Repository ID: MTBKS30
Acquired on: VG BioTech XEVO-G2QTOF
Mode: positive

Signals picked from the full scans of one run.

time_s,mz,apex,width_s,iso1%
8,141.958,7.7e1,3,-
10,97.970,5.2e1,4,-
15,141.958,6.1e1,8,-
16,97.967,8.3e1,2,-
16,97.972,5.6e1,2,-
22,97.969,7.3e1,3,-
32,141.958,7.8e1,1,-
35,97.969,1.2e2,2,-
40,141.960,6.7e1,3,-
59,179.048,4.2e2,3,-
80,68.998,5.6e1,7,-
82,68.996,4.7e1,8,-
92,111.007,7.6e1,7,-
129,163.038,3.2e2,5,-
129,145.028,5.9e1,5,-
131,163.041,3.2e2,6,-
137,120.081,5.3e2,4,-
138,103.053,6.6e1,6,-
146,220.115,1.6e2,2,-
161,355.101,4.1e2,3,-
161,163.039,1.4e3,3,-
168,188.071,8.7e2,2,-
168,146.059,4.3e2,2,-
168,115.055,2.8e1,3,-
178,709.176,7.0e1,5,-
184,117.033,7.6e2,4,-
184,355.104,6.5e2,6,13
184,111.043,9.6e1,3,-
185,163.039,1.3e4,6,12
185,145.029,1.3e3,6,15
185,136.046,1.6e2,3,-
185,89.038,1.4e2,4,-
186,135.044,8.1e2,6,-
186,118.036,4.6e1,6,-
190,135.045,2.4e2,2,-
191,146.028,4.1e1,3,-
193,117.029,8.9e1,1,-
193,164.042,1.0e2,5,-
205,163.039,1.9e3,6,-
205,145.026,2.0e2,7,-
205,135.044,1.1e2,6,-
224,819.281,7.6e1,1,-
224,916.253,1.1e3,2,-
225,932.242,8.2e2,1,43
229,147.044,1.2e3,4,-
229,91.055,2.2e2,3,-
248,288.061,1.4e2,3,-
271,648.213,5.8e2,5,48
274,122.029,9.7e1,4,-
280,630.209,3.0e2,2,-
280,632.214,2.2e2,2,-
280,510.168,6.6e1,2,-
280,631.199,1.7e2,3,-
281,648.215,6.2e2,2,-
281,649.204,2.5e2,2,-
281,630.196,2.3e2,3,-
281,651.217,9.7e1,2,-
286,632.222,1.4e2,5,-
290,233.136,1.8e2,4,-
292,122.027,1.6e2,4,-
294,777.250,9.3e2,1,-
295,779.251,1.4e2,2,-
295,509.174,6.4e1,2,-
303,527.193,7.2e2,4,-
303,451.147,4.5e1,3,-
303,161.059,3.7e1,3,-
304,510.182,2.6e2,3,-
304,463.179,6.1e1,3,-
311,492.175,2.7e2,5,-
313,491.184,1.3e2,3,-
313,607.149,6.8e2,3,-
313,510.169,1.2e2,3,-
314,509.179,1.5e3,6,-
315,511.180,1.6e2,5,-
315,171.083,3.3e1,8,-
318,591.154,1.3e3,4,-
319,493.185,5.6e2,6,-
319,451.170,7.4e1,5,-
321,511.196,4.8e2,5,-
326,528.202,9.1e1,5,-
327,527.192,3.5e2,9,-
327,528.183,1.3e2,8,-
328,527.179,1.2e2,6,-
328,626.178,8.4e1,6,-
328,429.153,8.0e1,7,-
329,481.180,2.1e2,6,-
329,626.154,1.5e2,7,-
329,509.160,1.1e2,6,-
330,625.164,7.5e2,5,-
330,509.172,2.3e2,9,-
330,499.199,1.8e2,8,-
330,463.173,4.9e1,6,-
330,607.163,4.6e1,11,-
330,608.149,3.4e1,5,-
334,509.184,2.3e2,2,-
334,625.147,2.3e2,3,-
341,155.081,2.2e1,3,-
341,481.196,4.5e1,3,-
341,511.184,9.3e1,2,-
343,509.182,5.2e2,3,47
343,173.093,2.6e1,2,-
343,463.175,1.5e2,4,-
344,491.165,1.1e2,2,-
344,528.194,1.4e2,2,50
350,147.079,2.4e1,10,-
351,483.201,2.0e3,7,-
351,465.193,1.9e2,7,-
351,466.198,1.1e2,8,-
353,465.182,9.6e1,6,-
359,563.199,3.4e2,2,-
360,447.206,5.1e1,2,-
389,529.189,2.4e2,4,-
397,243.101,7.2e1,2,-
398,493.189,5.6e2,4,41
449,149.023,3.2e2,2,-
464,493.181,9.3e1,10,-
470,511.188,9.0e1,2,-
665,149.931,3.2e2,8,-
669,147.930,2.0e2,7,-
714,147.929,1.8e2,5,-
715,149.930,1.4e2,3,-
768,141.983,8.9e1,5,-
799,97.966,9.9e1,7,-
803,141.956,8.6e1,8,-
811,97.969,1.5e2,12,-
820,97.966,1.4e2,7,-
821,97.969,1.7e2,5,-
821,100.930,2.0e1,6,-
823,141.961,7.4e1,3,-
843,97.969,1.6e2,5,-
848,141.959,1.5e2,7,-
851,97.968,1.1e2,7,-
855,141.961,7.3e1,5,-
857,97.969,8.7e1,3,-
866,141.958,6.8e1,2,-
869,97.970,1.1e2,4,-
876,97.969,1.4e2,3,-
883,141.958,7.4e1,7,-
883,97.972,5.3e1,5,-
885,97.968,8.9e1,4,-
894,141.959,7.2e1,4,-
